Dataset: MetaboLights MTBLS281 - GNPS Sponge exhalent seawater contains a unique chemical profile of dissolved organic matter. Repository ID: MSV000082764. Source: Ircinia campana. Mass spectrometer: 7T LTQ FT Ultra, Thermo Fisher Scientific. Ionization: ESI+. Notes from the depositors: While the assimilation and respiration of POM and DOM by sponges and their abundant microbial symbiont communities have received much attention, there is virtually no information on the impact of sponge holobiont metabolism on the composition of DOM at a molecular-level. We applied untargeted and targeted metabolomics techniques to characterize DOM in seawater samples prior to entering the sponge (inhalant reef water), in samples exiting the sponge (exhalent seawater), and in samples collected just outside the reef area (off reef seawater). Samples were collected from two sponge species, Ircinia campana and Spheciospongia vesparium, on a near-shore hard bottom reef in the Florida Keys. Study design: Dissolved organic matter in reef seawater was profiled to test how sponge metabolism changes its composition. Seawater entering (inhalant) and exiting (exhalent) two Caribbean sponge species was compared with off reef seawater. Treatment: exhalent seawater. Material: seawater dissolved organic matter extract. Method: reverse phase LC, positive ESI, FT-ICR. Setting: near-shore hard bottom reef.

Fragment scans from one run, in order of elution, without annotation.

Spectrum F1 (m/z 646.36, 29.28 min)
```
> 628.1298		999
> 599.6686		424
> 336.2496		396
> 644.8574		383
> 601.3043		381
> 519.3413		307
> 618.2170		303
> 588.4027		280
> 333.0397		277
> 602.4973		273
> 629.2125		242
> 614.4116		224
> 486.3732		223
> 618.9181		212
> 475.2263		203
> 514.8136		196
> 538.4327		194
> 404.9114		184
> 546.6361		181
> 484.3172		177
> 394.4273		171
> 610.1022		171
```

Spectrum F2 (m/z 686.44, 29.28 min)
```
> 640.0151		999
> 669.3032		808
> 668.4643		776
> 658.3188		675
> 650.4371		507
> 626.3216		504
> 517.3491		337
> 588.4114		308
> 640.6895		277
> 522.4914		246
> 642.3795		242
> 609.2708		225
> 626.9194		223
> 444.1483		212
> 368.4056		206
> 393.3442		198
> 562.1140		191
> 391.1870		191
> 611.1521		190
> 508.9031		187
> 646.9838		187
> 227.1265		182
```

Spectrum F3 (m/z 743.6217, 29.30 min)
```
> 725.4520		999
> 726.5007		545
> 683.4437		460
> 526.3677		403
> 699.5135		295
> 615.2724		264
> 660.3161		259
> 518.8594		237
> 341.0584		229
> 616.1808		220
> 623.5004		190
> 686.4748		181
> 433.2008		177
> 489.2613		173
> 570.4702		169
> 701.7721		157
> 735.4641		153
> 337.0803		153
> 655.2174		153
> 727.7646		152
> 707.5060		144
> 479.4159		142
```

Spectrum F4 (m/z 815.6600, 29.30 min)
```
> 757.4291		999
> 773.2531		515
> 725.5790		339
> 774.7852		233
> 797.0200		196
> 775.4200		110
> 639.0697		95
> 797.6725		92
> 571.3917		91
> 559.2346		87
> 741.4734		83
> 732.7880		78
> 779.7083		75
> 505.1165		74
> 532.3140		66
> 669.3569		66
> 403.1777		64
> 756.5609		64
> 776.8486		59
> 603.5583		57
> 627.3438		56
> 605.0421		56
```

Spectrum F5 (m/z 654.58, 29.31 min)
```
> 383.3151		999
> 636.4532		680
> 369.3022		503
> 626.1818		394
> 608.3046		368
> 611.4686		335
> 637.1446		299
> 384.2695		280
> 399.8871		259
> 401.4043		252
> 597.3212		244
> 635.8654		234
> 595.3524		211
> 580.4906		205
> 454.0848		203
> 370.0540		203
> 495.1349		196
> 567.4854		176
> 496.4367		168
> 596.1352		167
> 610.4125		149
> 248.3027		145
```

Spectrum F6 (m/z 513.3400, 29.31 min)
```
> 495.1701		999
> 441.1785		486
> 496.3565		468
> 453.2115		270
> 469.0861		180
> 470.4176		178
> 373.1490		142
> 444.8932		138
> 387.3726		132
> 495.7669		122
> 468.3634		116
> 466.9155		110
> 455.2891		109
> 485.2771		108
> 451.2839		96
> 246.0838		93
> 241.1114		86
> 442.2411		75
> 225.8813		74
> 296.2339		71
> 295.1387		68
> 356.9416		66
```

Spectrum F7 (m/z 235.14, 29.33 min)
```
> 217.0808		999
> 163.0683		618
> 218.1863		318
> 192.9989		298
> 205.0821		195
> 207.0907		178
> 177.1367		178
> 175.0995		172
> 179.0543		169
> 190.0467		125
> 136.1331		123
> 191.1461		120
> 192.1289		103
> 194.0576		102
> 189.0978		100
> 175.9791		82
> 151.1033		48
> 108.9924		47
> 167.0426		47
> 220.0909		45
> 148.1677		45
```

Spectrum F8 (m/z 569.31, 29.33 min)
```
> 551.3045		999
> 552.2696		416
> 525.3377		403
> 550.3371		278
> 528.1210		277
> 501.3082		214
> 409.2109		213
> 510.4528		209
> 526.1292		165
> 328.2391		128
> 393.1708		124
> 511.2180		115
> 479.2654		115
> 541.3465		97
> 509.2336		94
> 473.1617		92
> 475.3386		92
> 523.1321		91
> 160.0219		90
> 508.3770		88
> 487.1458		87
> 343.2321		84
```

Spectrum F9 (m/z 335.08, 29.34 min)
```
> 317.1239		999
> 316.1518		426
> 290.1765		209
> 306.1700		176
> 291.1629		171
> 289.1100		167
> 318.2606		165
> 276.2228		163
> 291.9940		148
> 288.0945		137
> 275.1071		118
> 307.1609		95
> 277.3056		77
> 272.0600		77
> 264.2688		76
> 305.3513		74
> 261.1138		70
> 293.2368		70
> 279.2459		65
> 250.2751		60
> 248.2310		60
> 253.0367		59
```

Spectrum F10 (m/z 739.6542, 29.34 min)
```
> 721.1992		999
> 611.2712		764
> 697.6436		565
> 722.1973		563
> 457.2031		453
> 579.5250		362
> 605.6907		334
> 361.3492		306
> 640.2136		294
> 595.6985		289
> 438.3012		249
> 735.1457		212
> 450.4458		205
> 481.2977		205
> 695.4227		201
> 711.6152		200
> 658.3149		198
> 659.8057		195
> 473.2692		188
> 355.0071		181
> 536.0784		169
> 386.0187		169
```

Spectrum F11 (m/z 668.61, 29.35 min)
```
> 650.3392		999
> 651.3486		757
> 625.4478		408
> 612.2954		230
> 524.5256		200
> 622.0298		195
> 611.5629		189
> 523.2626		187
> 623.1593		186
> 608.3002		181
> 640.7070		170
> 548.4993		161
> 597.4276		159
> 514.2234		154
> 518.8784		150
> 377.2753		147
> 429.2826		145
> 259.2693		142
> 605.8594		136
> 275.1725		135
> 580.5262		130
> 584.2158		124
```

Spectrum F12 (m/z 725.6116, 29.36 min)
```
> 430.9937		999
> 708.3039		889
> 431.8855		706
> 682.4004		384
> 449.0446		301
> 445.1984		270
> 449.9727		237
> 709.1531		228
> 698.1518		183
> 459.9008		164
> 373.8723		158
> 429.1156		131
> 474.4442		126
> 447.2555		124
> 384.0601		121
> 690.0850		117
> 684.3124		114
> 490.1240		114
> 590.9349		113
> 472.3044		112
> 566.4707		111
> 403.0616		106
```

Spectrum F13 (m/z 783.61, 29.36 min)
```
> 765.3066		999
> 766.6456		307
> 381.3972		254
> 440.2071		246
> 464.3932		240
> 547.2525		234
> 755.2127		231
> 401.2567		230
> 655.5968		213
> 695.7490		203
> 725.3550		188
> 657.2784		183
> 579.5524		163
> 681.2331		162
> 563.3515		156
> 382.8523		146
> 377.2409		142
> 407.1995		138
> 765.9142		134
> 455.2866		131
> 515.5738		128
> 739.5679		128
```

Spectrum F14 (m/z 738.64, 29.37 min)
```
> 720.4909		999
> 721.3497		672
> 694.5564		383
> 367.3400		381
> 547.4648		323
> 540.2908		319
> 676.5464		304
> 593.5809		288
> 457.2583		286
> 421.2589		272
> 534.9244		272
> 292.2746		271
> 620.1675		266
> 328.3386		264
> 270.0579		256
> 258.2170		251
> 509.3918		248
> 679.1251		239
> 592.4687		237
> 482.8629		237
> 697.2559		225
> 671.1202		215
```

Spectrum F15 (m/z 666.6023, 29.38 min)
```
> 648.9841		999
> 648.2736		757
> 611.3854		574
> 621.4611		493
> 421.2679		394
> 610.4511		392
> 620.6185		365
> 556.3270		364
> 602.2891		349
> 387.2971		303
> 630.2937		277
> 347.2929		259
> 603.4239		259
> 605.3231		251
> 604.3070		250
> 266.3333		237
> 623.6683		228
> 625.9730		219
> 551.7289		217
> 438.4560		208
> 463.0445		207
> 455.3168		204
```

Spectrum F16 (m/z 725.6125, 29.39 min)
```
> 431.1884		999
> 430.6514		243
> 707.5935		218
> 473.0640		161
> 680.9065		130
> 683.2485		125
> 472.3730		119
> 525.2711		118
> 681.6160		113
> 657.5877		101
> 697.2009		93
> 367.2342		89
> 449.1958		87
> 684.3919		81
> 387.2900		78
> 608.4395		77
> 690.0948		74
> 559.3099		74
> 217.1004		73
> 667.7507		67
> 679.7969		63
> 560.4724		62
```

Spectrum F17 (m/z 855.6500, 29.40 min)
```
> 837.4228		999
> 553.5286		833
> 811.6359		821
> 827.3358		711
> 549.1979		562
> 421.1805		508
> 516.1426		482
> 722.5571		464
> 599.8150		409
> 792.3959		406
> 533.0179		369
> 757.6188		366
> 455.3000		363
> 417.1976		329
> 838.4780		324
> 780.1981		310
> 511.4268		293
> 443.2982		291
> 472.9156		290
> 489.2300		290
> 809.8148		287
> 402.3034		256
```

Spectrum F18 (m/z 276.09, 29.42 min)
```
> 258.0850		999
> 257.1299		387
> 248.0738		366
> 230.1097		344
> 232.0930		320
> 233.9757		278
> 247.1913		248
> 216.0898		237
> 231.1118		235
> 259.1000		179
> 245.0859		179
> 233.0871		177
> 218.1787		154
> 202.1377		147
> 218.9394		147
> 188.1175		137
> 204.1034		134
> 246.1696		132
> 205.1835		123
> 244.1299		117
> 216.9935		109
> 203.2178		105
```

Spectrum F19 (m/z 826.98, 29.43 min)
```
> 808.4885		999
> 680.3171		601
> 699.3649		301
> 809.2460		292
> 766.6667		275
> 535.3510		233
> 437.2574		224
> 382.3635		222
> 783.3793		215
> 765.3037		196
> 481.1975		192
> 782.0139		188
> 790.1639		151
> 536.3117		142
> 603.3040		137
> 759.0225		135
> 450.1670		135
> 749.4161		134
> 432.2873		132
> 433.2806		126
> 750.8049		121
> 625.2025		120
```

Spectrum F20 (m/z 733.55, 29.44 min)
```
> 715.2898		999
> 368.1675		320
> 640.9466		320
> 715.9933		287
> 660.3762		276
> 405.1181		267
> 466.2606		244
> 379.3263		243
> 701.7068		225
> 432.9924		223
> 713.8117		217
> 468.9596		202
> 718.0533		201
> 375.1721		192
> 508.4005		190
> 633.6056		183
> 402.9413		180
> 471.1022		168
> 398.3449		156
> 381.2489		152
> 697.6216		149
> 674.9912		147
```

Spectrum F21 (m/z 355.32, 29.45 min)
```
> 313.1737		999
> 314.1366		799
> 337.1496		230
> 331.0545		221
> 332.0915		199
> 338.1466		169
> 296.0906		123
> 311.1970		69
> 312.1019		65
> 295.1030		60
> 328.2465		43
```

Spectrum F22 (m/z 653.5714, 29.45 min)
```
> 635.2658		999
> 635.9974		374
> 591.3912		361
> 609.2447		335
> 636.7060		318
> 593.4421		301
> 383.4113		276
> 617.2333		269
> 610.3594		253
> 381.0391		232
> 626.2096		195
> 516.3884		193
> 625.2629		189
> 528.3795		176
> 607.7769		169
> 541.1830		156
> 312.6707		155
> 563.3751		150
> 303.0956		149
> 575.1539		149
> 618.6157		149
> 513.5159		147
```

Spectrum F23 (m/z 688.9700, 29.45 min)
```
> 671.4911		999
> 670.3431		837
> 670.9797		777
> 411.2325		641
> 631.6866		544
> 606.3378		537
> 393.4057		534
> 541.3945		500
> 645.3317		496
> 653.3057		465
> 311.1813		420
> 592.5359		391
> 516.2726		377
> 616.3723		349
> 655.4421		328
> 546.3010		321
> 359.1404		313
> 652.4740		312
> 305.1187		293
> 628.6976		283
> 308.2608		281
> 513.0901		278
```

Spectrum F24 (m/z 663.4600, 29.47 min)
```
> 607.1840		999
> 551.1511		441
> 603.3254		101
> 645.4981		63
> 535.0640		57
> 543.3546		50
> 605.4125		48
```

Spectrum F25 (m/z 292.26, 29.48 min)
```
> 219.1188		999
> 274.1851		295
> 275.0429		171
> 264.2589		77
> 265.1916		75
> 246.0855		62
> 247.2438		60
> 251.1085		56
> 249.1568		51
> 219.9099		48
> 233.0643		41
```

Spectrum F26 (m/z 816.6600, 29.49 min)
```
> 758.4655		999
> 798.2343		266
> 756.3969		146
> 689.5784		143
> 427.3287		143
> 757.5216		137
> 409.4801		126
> 598.9911		118
> 798.9650		118
> 800.4166		108
> 663.5551		96
> 772.3138		92
> 670.3373		84
> 788.3661		84
> 741.1792		81
> 712.3668		79
> 688.1426		78
> 402.1588		78
> 727.3644		73
> 797.6422		71
> 776.1130		70
> 737.4285		70
```

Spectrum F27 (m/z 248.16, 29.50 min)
```
> 230.1087		999
> 230.9927		293
> 233.1350		255
> 205.1161		232
> 203.1801		225
> 220.1796		186
> 202.0287		159
> 204.1449		145
> 188.1665		140
> 207.0457		128
> 218.0602		111
> 189.0285		97
> 206.1023		96
> 192.0927		96
> 219.0359		94
> 174.1340		93
> 164.0754		85
> 176.1929		83
> 175.1024		79
> 178.1250		75
> 146.1316		73
> 140.0962		65
```

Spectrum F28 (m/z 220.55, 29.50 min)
```
> 203.0539		999
> 202.0851		747
> 204.0200		480
> 178.0956		350
> 177.0497		244
> 179.0030		214
> 205.0679		191
> 176.0193		183
> 191.9507		177
> 193.2157		164
> 162.0812		134
> 135.9644		114
> 148.0399		111
> 191.1207		101
> 161.1013		98
> 160.0390		97
> 150.0694		93
> 185.0985		91
> 189.1378		89
> 163.0346		86
> 175.0029		83
> 190.1098		79
```

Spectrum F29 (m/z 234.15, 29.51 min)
```
> 216.1552		999
> 192.1519		415
> 206.0257		366
> 217.0444		294
> 190.1119		183
> 164.1921		174
> 191.0330		147
> 205.0522		146
> 175.0588		136
> 178.0535		125
> 174.0394		101
> 175.9691		95
> 219.1068		91
> 187.9922		87
> 189.0992		81
> 177.0529		79
> 136.1030		78
> 204.0109		76
> 150.1252		65
> 193.0141		64
> 164.8690		63
> 224.9335		60
```

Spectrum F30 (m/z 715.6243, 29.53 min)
```
> 697.2879		999
> 698.3904		485
> 569.4643		475
> 561.3646		451
> 683.1830		342
> 353.2117		260
> 512.2214		234
> 671.4087		230
> 679.2015		223
> 368.9805		212
> 507.2746		209
> 379.3703		208
> 383.1418		206
> 615.4926		204
> 399.3049		189
> 625.3887		187
> 595.3478		187
> 680.5112		184
> 439.4521		183
> 611.3494		166
> 365.3083		166
> 367.3030		165
```

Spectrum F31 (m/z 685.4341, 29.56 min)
```
> 667.1167		999
> 480.3799		824
> 639.2593		823
> 642.3741		705
> 597.3066		630
> 675.5381		562
> 227.1354		558
> 525.2283		493
> 383.1432		489
> 657.1222		459
> 325.2722		411
> 640.9200		408
> 564.4202		393
> 503.5003		389
> 656.2554		369
> 667.6613		365
> 637.5240		356
> 300.2148		314
> 437.2047		312
> 331.2537		306
> 650.6606		305
> 341.1156		299
```

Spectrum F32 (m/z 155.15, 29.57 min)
```
> 72.9185		999
> 127.0514		44
```

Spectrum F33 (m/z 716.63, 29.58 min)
```
> 716.6317		999
> 698.3475		728
> 658.4561		536
> 540.1904		472
> 498.2995		461
> 453.3396		418
> 497.0702		416
> 681.4297		400
> 672.4454		388
> 670.4087		386
> 513.2266		340
> 362.1410		331
> 588.3612		318
> 688.9712		314
> 629.2256		291
> 387.3586		290
> 315.9642		279
> 532.3287		271
> 353.2820		261
> 290.0808		261
> 580.2698		248
> 408.3161		238
```

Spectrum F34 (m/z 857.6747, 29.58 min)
```
> 815.4794		999
> 725.5170		553
> 814.7490		478
> 838.8305		465
> 663.3245		320
> 473.2239		291
> 443.2965		266
> 757.6509		240
> 816.0696		238
> 570.2094		221
> 681.5658		218
> 639.4244		215
> 506.2071		214
> 403.2444		200
> 643.0584		169
> 735.7571		158
> 771.3008		155
> 464.9318		151
> 813.4917		144
> 550.1334		142
> 829.0496		141
> 503.3021		127
```

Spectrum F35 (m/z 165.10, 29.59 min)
```
> 124.0009		999
> 148.0126		653
> 123.0844		381
> 82.9566		266
> 122.0535		153
> 147.0749		128
> 136.9728		115
> 138.1348		69
> 151.1606		61
```

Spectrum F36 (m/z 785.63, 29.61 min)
```
> 683.1184		999
> 743.3250		799
> 727.3655		460
> 489.0925		335
> 725.5659		250
> 239.2113		244
> 454.4682		232
> 767.0726		230
> 329.0909		197
> 479.1163		186
> 639.2328		171
> 431.1598		155
> 757.1490		138
> 529.3729		128
> 414.2140		121
> 739.0617		118
> 349.9908		107
> 541.4147		103
> 625.0774		102
> 749.4544		101
> 767.7002		101
> 657.1996		101
```

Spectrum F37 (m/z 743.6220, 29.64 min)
```
> 725.3157		999
> 726.3076		417
> 699.6837		168
> 434.1442		166
> 489.3140		150
> 366.9704		145
> 593.1807		145
> 689.3123		143
> 699.1516		143
> 273.1272		141
> 657.1183		126
> 394.9546		120
> 428.2404		118
> 583.3279		118
> 478.2820		108
> 411.1973		105
> 662.8671		103
> 266.2266		102
> 372.1381		101
> 639.2278		100
> 402.2634		99
> 427.2390		99
```

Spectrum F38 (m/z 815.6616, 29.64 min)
```
> 757.4691		999
> 773.4255		917
> 725.3583		505
> 799.4336		433
> 797.2864		416
> 646.6013		393
> 775.3801		339
> 475.3081		268
> 595.3532		253
> 561.2214		248
> 691.4033		232
> 747.3567		230
> 315.2737		225
> 505.1327		224
> 501.2982		212
> 687.4375		211
> 613.4958		198
> 283.1373		198
> 450.4402		193
> 412.8966		185
> 445.3937		174
> 645.1361		174
```

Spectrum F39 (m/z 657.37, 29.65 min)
```
> 639.2704		999
> 613.2610		330
> 598.4792		298
> 530.3063		282
> 612.0498		254
> 638.5821		236
> 615.2690		221
> 466.9533		204
> 298.2973		198
> 629.2896		197
> 511.3814		193
> 406.4108		179
> 599.3680		162
> 346.3421		152
> 640.3224		149
> 597.6353		147
> 586.2418		133
> 399.4093		127
> 469.4382		125
> 411.3896		124
> 571.7027		121
> 553.6035		118
```

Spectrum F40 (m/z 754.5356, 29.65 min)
```
> 695.3808		999
> 571.5561		267
> 448.4064		232
> 710.4500		138
> 737.2343		116
> 432.2957		101
> 430.0674		101
> 593.1135		89
> 328.0916		82
> 239.1513		78
> 717.8211		76
> 365.3461		75
> 493.2346		68
> 507.8160		65
> 393.0907		63
> 459.2769		61
> 709.2588		57
> 472.8040		54
> 480.1546		53
> 416.3304		51
> 712.2482		50
> 628.2642		46
```

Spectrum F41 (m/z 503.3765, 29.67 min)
```
> 487.1994		999
> 485.3159		261
> 486.2906		256
> 435.0447		200
> 474.7348		144
> 460.3282		140
> 459.3939		137
> 445.2418		127
> 461.3159		115
> 458.1419		114
> 456.9654		106
> 475.4879		92
> 432.1748		87
> 428.4143		87
> 440.9886		86
> 192.9555		75
> 327.0409		75
> 345.1724		73
> 377.2079		72
> 444.2313		71
> 462.7680		70
> 329.0714		66
```

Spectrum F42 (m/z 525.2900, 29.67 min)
```
> 507.2606		999
> 508.1896		598
> 464.5078		440
> 509.1655		333
> 481.2558		292
> 479.0561		253
> 463.2947		242
> 506.2022		233
> 480.2310		223
> 497.3395		154
> 448.3439		152
> 294.2868		145
> 393.3597		136
> 366.4529		129
> 397.3299		126
> 457.3430		117
> 443.2643		115
> 495.4017		111
> 268.1436		109
> 389.2911		105
> 489.3424		104
> 451.4876		100
```

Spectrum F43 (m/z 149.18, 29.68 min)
```
> 107.9775		999
> 106.9965		666
> 121.0208		327
> 140.1189		296
> 135.0406		264
> 122.0295		236
> 128.0492		176
> 73.9670		122
> 96.0552		117
> 133.1128		97
> 130.9205		90
> 119.8649		80
> 122.9545		67
> 105.0578		66
> 81.0047		65
> 113.9439		49
> 94.9643		41
```

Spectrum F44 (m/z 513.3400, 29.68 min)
```
> 495.2176		999
> 441.2056		990
> 469.3155		412
> 468.0981		407
> 439.2267		346
> 445.1831		328
> 442.1836		284
> 496.5214		282
> 453.3264		278
> 466.9104		270
> 467.4431		251
> 470.0339		231
> 495.9713		230
> 377.0417		213
> 411.2889		212
> 340.1699		208
> 486.2420		172
> 310.0970		168
> 417.3109		162
> 268.0952		154
> 452.2230		153
> 482.2633		151
```

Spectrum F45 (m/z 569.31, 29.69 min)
```
> 551.2485		999
> 525.1337		442
> 550.2510		418
> 523.0134		376
> 552.3109		358
> 526.2458		303
> 533.0416		283
> 469.8952		244
> 527.4267		223
> 509.3648		211
> 448.1642		206
> 483.1289		193
> 540.4647		184
> 379.3148		163
> 243.1512		156
> 271.2688		149
> 470.6665		149
> 559.9869		147
> 329.8502		143
> 542.2464		138
> 437.4275		132
> 501.0938		127
```

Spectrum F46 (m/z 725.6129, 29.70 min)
```
> 432.1423		999
> 431.0793		723
> 708.3438		290
> 709.0806		275
> 493.4492		212
> 446.1766		207
> 450.0086		204
> 328.2035		197
> 520.1337		183
> 445.4005		170
> 690.3339		169
> 599.5035		155
> 593.9683		137
> 347.1542		131
> 582.4196		121
> 604.6412		117
> 449.1259		117
> 418.8852		116
> 667.4376		115
> 530.2706		107
> 485.1728		100
> 658.0765		96
```

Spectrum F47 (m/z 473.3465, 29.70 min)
```
> 413.2132		999
> 431.2330		767
> 455.3145		304
> 456.2114		137
> 427.0896		97
> 437.2397		87
> 415.2560		62
> 428.1110		58
> 417.3240		57
> 429.3583		52
> 446.3688		49
> 430.1507		47
> 454.2248		44
> 401.2578		43
> 445.2196		40
> 363.4399		40
```

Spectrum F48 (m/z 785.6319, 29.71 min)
```
> 663.5277		999
> 744.5284		300
> 684.2667		294
> 640.3215		269
> 399.2987		215
> 768.9399		202
> 662.9287		193
> 754.2464		153
> 702.4628		150
> 726.4600		143
> 481.0754		140
> 288.7054		121
> 649.0016		110
> 469.4014		108
> 665.9064		104
> 756.6550		102
> 336.2271		101
> 768.2589		100
> 414.3105		98
> 490.3342		97
> 428.0137		92
> 305.0349		91
```

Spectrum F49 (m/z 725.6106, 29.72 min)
```
> 431.0688		999
> 449.0181		158
> 707.1793		119
> 653.5201		62
> 690.5754		53
> 473.4002		51
> 664.5657		47
> 683.1548		41
> 445.2732		41
```

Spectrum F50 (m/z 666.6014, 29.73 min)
```
> 648.2031		999
> 604.5189		822
> 602.2735		588
> 324.3201		506
> 649.3109		491
> 625.4793		488
> 607.3108		467
> 383.1852		453
> 620.1279		450
> 608.5096		448
> 622.6577		445
> 623.5660		418
> 609.7794		414
> 650.2499		370
> 586.3529		340
> 620.7618		315
> 530.7238		296
> 636.1187		295
> 516.9942		286
> 305.0887		270
> 345.1770		266
> 491.3054		241
```

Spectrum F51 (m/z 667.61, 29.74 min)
```
> 649.3854		999
> 639.5928		950
> 650.2712		879
> 530.6818		850
> 607.1446		673
> 621.1526		588
> 507.4549		438
> 395.3484		423
> 623.4551		359
> 292.9479		325
> 598.9005		314
> 521.2541		311
> 632.1751		310
> 635.4951		287
> 605.2392		264
> 354.1868		256
> 462.2233		255
> 556.3409		249
> 321.3297		247
> 408.0020		244
> 398.3311		239
> 327.1718		231
```

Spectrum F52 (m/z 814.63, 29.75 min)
```
> 796.1127		999
> 745.7446		476
> 396.0737		353
> 508.4915		311
> 756.5115		297
> 620.3251		277
> 501.3820		238
> 560.1774		232
> 390.8875		219
> 686.6190		172
> 688.6389		157
> 567.1246		142
> 515.2826		141
> 474.4029		141
> 479.2960		134
> 568.1634		131
> 797.7939		108
> 419.1948		100
> 481.1403		99
> 450.3817		95
> 381.2798		93
> 376.2276		79
```

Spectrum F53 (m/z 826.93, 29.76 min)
```
> 485.6533		999
> 780.2599		975
> 795.6912		928
> 307.1428		819
> 631.4149		751
> 395.3082		713
> 784.9409		639
> 790.1365		618
> 783.1638		600
> 782.5131		586
> 398.2594		541
> 516.3823		514
> 421.2810		507
> 594.4672		507
> 650.5919		488
> 539.1867		457
> 791.6726		443
> 476.3827		442
> 366.1448		440
> 318.9214		432
> 450.1337		426
> 641.6865		413
```

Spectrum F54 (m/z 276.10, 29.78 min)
```
> 258.0899		999
> 230.1104		429
> 216.2330		309
> 257.1860		283
> 248.0795		271
> 232.0729		241
> 217.0845		186
> 233.0664		144
> 188.1053		141
> 234.0268		139
> 231.0934		137
> 246.1607		120
> 245.1354		114
> 259.1982		106
> 204.2394		97
> 190.1507		94
> 247.2831		93
> 202.2549		90
> 220.1890		86
> 164.0808		84
> 229.1454		84
> 202.9811		83
```

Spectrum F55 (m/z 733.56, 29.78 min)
```
> 715.5885		999
> 697.2809		570
> 715.0453		516
> 522.2623		479
> 631.5977		472
> 414.0285		448
> 239.1813		397
> 383.0778		387
> 705.9688		379
> 596.9979		331
> 663.6602		311
> 521.1995		294
> 673.3856		291
> 439.1808		282
> 503.4206		277
> 587.7722		276
> 477.4818		275
> 659.6641		274
> 636.5129		261
> 373.2791		257
> 658.9702		239
> 606.2285		236
```

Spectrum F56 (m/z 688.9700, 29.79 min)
```
> 670.1779		999
> 671.4987		752
> 679.1447		431
> 573.0052		344
> 670.7022		343
> 629.3254		310
> 630.2396		295
> 608.0050		283
> 642.4931		282
> 404.3637		252
> 560.9440		247
> 644.1096		205
> 615.3691		191
> 586.4471		174
> 519.2834		165
> 466.2751		164
> 552.3745		161
> 608.5777		160
> 621.2411		159
> 645.5328		157
> 501.1695		155
> 631.2996		149
```

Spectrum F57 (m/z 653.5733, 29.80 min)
```
> 635.3116		999
> 383.1959		681
> 609.2638		570
> 593.5180		539
> 622.3807		473
> 617.3900		460
> 463.1662		423
> 365.1283		376
> 479.2318		370
> 428.2046		366
> 636.2355		346
> 325.2526		314
> 240.2437		291
> 492.1961		270
> 401.4021		265
> 474.3107		265
> 317.2589		262
> 344.1494		251
> 567.4658		247
> 595.6992		237
> 563.5405		226
> 279.9822		220
```

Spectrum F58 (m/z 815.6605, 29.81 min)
```
> 774.4690		999
> 758.4158		855
> 798.2083		450
> 432.0816		391
> 770.3416		322
> 333.2680		243
> 506.2571		241
> 656.3721		240
> 756.2537		200
> 384.3376		189
> 559.6016		184
> 800.4407		181
> 798.7646		176
> 696.2532		156
> 409.1978		153
> 772.1722		150
> 554.4645		145
> 513.7555		144
> 748.9932		138
> 414.2159		130
> 470.2467		126
> 487.1553		125
```

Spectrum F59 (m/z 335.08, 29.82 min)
```
> 317.1519		999
> 316.1664		849
> 306.1930		289
> 289.1290		261
> 307.1102		243
> 275.2240		232
> 290.2424		215
> 276.1075		210
> 318.1427		189
> 291.1142		167
> 274.1832		156
> 298.9223		154
> 273.2546		132
> 277.0085		123
> 288.2052		119
> 293.2112		118
> 303.2439		118
> 236.0903		114
> 271.1921		100
> 294.2782		85
> 292.1207		85
> 148.0308		76
```

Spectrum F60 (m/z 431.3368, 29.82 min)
```
> 413.1994		999
> 414.2314		328
> 362.7154		138
> 387.1937		102
> 371.3538		77
> 385.1300		71
> 388.2220		62
> 372.2148		60
> 400.3833		48
> 386.0054		47
> 359.1180		42
```
